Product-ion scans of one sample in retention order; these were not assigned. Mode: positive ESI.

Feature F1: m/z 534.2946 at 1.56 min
104.1069/14; 146.9811/16; 159.0653/22; 239.1486/11; 313.2771/47; 327.2011/217; 381.2979/57; 400.3429/22; 441.3163/16; 459.2446/482;
475.2270/50; 479.2759/10; 495.3879/50; 495.4180/14; 512.4139/633; 518.3210/999

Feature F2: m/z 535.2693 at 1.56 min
59.0626/175; 104.1058/13; 239.1378/16; 313.2762/30; 327.2006/184; 381.2990/37; 400.3359/16; 415.2103/12; 419.2313/10; 441.3307/26;
459.2481/390; 475.2212/149; 475.3032/26; 476.2218/44; 479.2682/15; 479.2925/12; 495.3756/29; 495.4001/43; 512.4150/754; 518.2135/17;
518.3192/999; 518.3872/54; 535.2739/650

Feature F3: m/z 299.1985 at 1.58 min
55.0577/48; 57.0741/147; 59.0594/149; 59.0670/50; 67.0538/106; 91.0519/123; 130.9404/999; 141.0669/154; 186.9930/265; 187.0030/777

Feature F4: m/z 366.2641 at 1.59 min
88.1129/999; 133.0642/30; 163.0752/22; 164.0731/29; 187.0030/10; 187.1017/10; 189.1256/15; 199.1724/11; 279.0939/11; 288.2161/12;
297.2275/13; 299.1456/16; 299.2529/17; 301.1985/12; 305.1582/14; 305.2063/20; 305.2468/30; 329.0187/10; 329.2615/10; 344.2862/16;
346.2744/531; 361.1791/195; 361.2328/13; 361.2704/40

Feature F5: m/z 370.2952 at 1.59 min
119.0832/40; 121.0623/81; 133.0636/98; 133.0800/42; 141.0673/63; 142.0772/261; 157.1006/999; 165.0912/64; 185.1342/40; 203.1076/98;
203.1419/181; 227.1266/257; 279.1036/54; 305.2512/37; 329.0062/69; 346.1799/35; 346.2188/30; 346.2753/937; 353.2216/31; 353.2663/76;
353.3046/41; 361.1289/39; 361.1755/314; 361.2603/39; 361.2862/36; 366.1414/41; 366.2621/196; 366.3068/44

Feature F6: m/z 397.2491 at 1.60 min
59.0627/788; 119.0835/180; 133.0640/160; 135.0794/81; 141.0728/61; 142.0767/127; 157.1006/578; 203.1467/194; 207.1041/97; 227.1322/251;
305.1860/118; 305.2213/67; 307.2251/79; 335.2939/94; 346.2759/999; 353.2631/149; 361.1790/343; 361.2872/165; 366.2119/74; 366.2795/68;
370.1986/74; 370.2344/111; 370.2871/93; 370.3051/68; 371.3017/136; 388.2523/114; 388.2961/63; 397.2460/236

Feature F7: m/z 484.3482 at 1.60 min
117.0121/20; 135.0192/16; 147.0211/28; 159.0206/17; 165.0304/160; 183.0399/229; 215.0873/18; 228.9998/507; 271.0473/21; 346.2705/31;
346.2875/15; 361.0896/21; 367.1958/72; 367.2809/21; 379.1059/104; 397.2443/17; 417.1646/23; 426.2328/26; 426.3105/17; 426.3528/999;
433.8000/18; 434.2431/18; 435.1668/724; 467.3087/18; 477.2147/445; 477.2733/33; 477.3306/17; 477.3748/32

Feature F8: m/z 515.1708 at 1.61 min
133.0858/29; 165.0317/94; 183.0421/151; 229.0007/432; 329.2075/46; 346.2630/25; 361.0967/26; 367.1880/76; 379.1074/150; 397.2489/42;
397.2971/27; 409.3293/27; 417.1674/24; 426.2536/32; 426.2878/32; 426.3577/999; 433.7725/28; 435.1703/969; 467.2389/38; 467.3142/36;
477.2128/626; 477.2839/54; 484.1674/69; 484.2532/26; 484.2894/54; 484.3492/88; 484.4147/32; 515.1711/620

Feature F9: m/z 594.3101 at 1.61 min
229.0032/28; 367.1987/12; 379.1233/10; 426.3567/111; 435.1695/115; 475.2155/10; 477.2096/64; 515.1752/137; 515.3113/16; 515.4138/22;
533.2679/11; 533.3429/999; 534.2961/17; 594.3075/220

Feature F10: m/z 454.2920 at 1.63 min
147.1188/27; 213.1567/23; 215.1405/21; 223.0507/67; 241.0572/17; 257.0343/24; 261.1080/17; 271.2061/23; 279.1111/43; 282.2775/24;
297.1197/18; 313.2714/237; 333.0753/38; 335.1743/25; 367.1916/999; 367.2515/27; 367.2775/21; 367.3465/18; 389.1231/123; 393.2546/16;
425.2379/19; 436.2908/75; 445.1169/19; 445.1906/378; 445.2913/588; 445.3633/47; 445.3849/31; 454.2926/383

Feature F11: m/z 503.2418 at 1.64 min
59.0624/58; 119.0855/18; 187.0168/14; 250.9839/43; 283.1756/109; 353.1915/13; 393.1865/18; 445.2786/12; 445.3067/11; 451.3646/72;
457.1504/376; 468.3896/279; 473.2635/156; 473.3407/513; 499.1984/999; 499.3222/11; 499.3560/58; 499.4062/11; 503.2451/113

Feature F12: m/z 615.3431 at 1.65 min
59.0621/40; 133.0852/23; 177.1125/33; 371.2329/10; 415.2557/220; 457.1477/16; 459.2451/10; 468.3910/21; 473.2645/11; 473.3463/23;
499.1985/73; 517.3710/223; 518.3264/13; 533.2808/45; 533.3029/19; 550.3153/72; 583.4462/56; 600.3327/16; 600.4701/999; 615.3464/213

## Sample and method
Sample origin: Mus musculus
Genotype: Abca1/Abcg1 double knockout, cone specific
Material: retinal tissue
Time: 1 year old
Dataset: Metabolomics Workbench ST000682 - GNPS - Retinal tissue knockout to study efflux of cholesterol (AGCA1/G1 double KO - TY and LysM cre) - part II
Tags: Metabolomics Workbench, ST000682, MS analysis
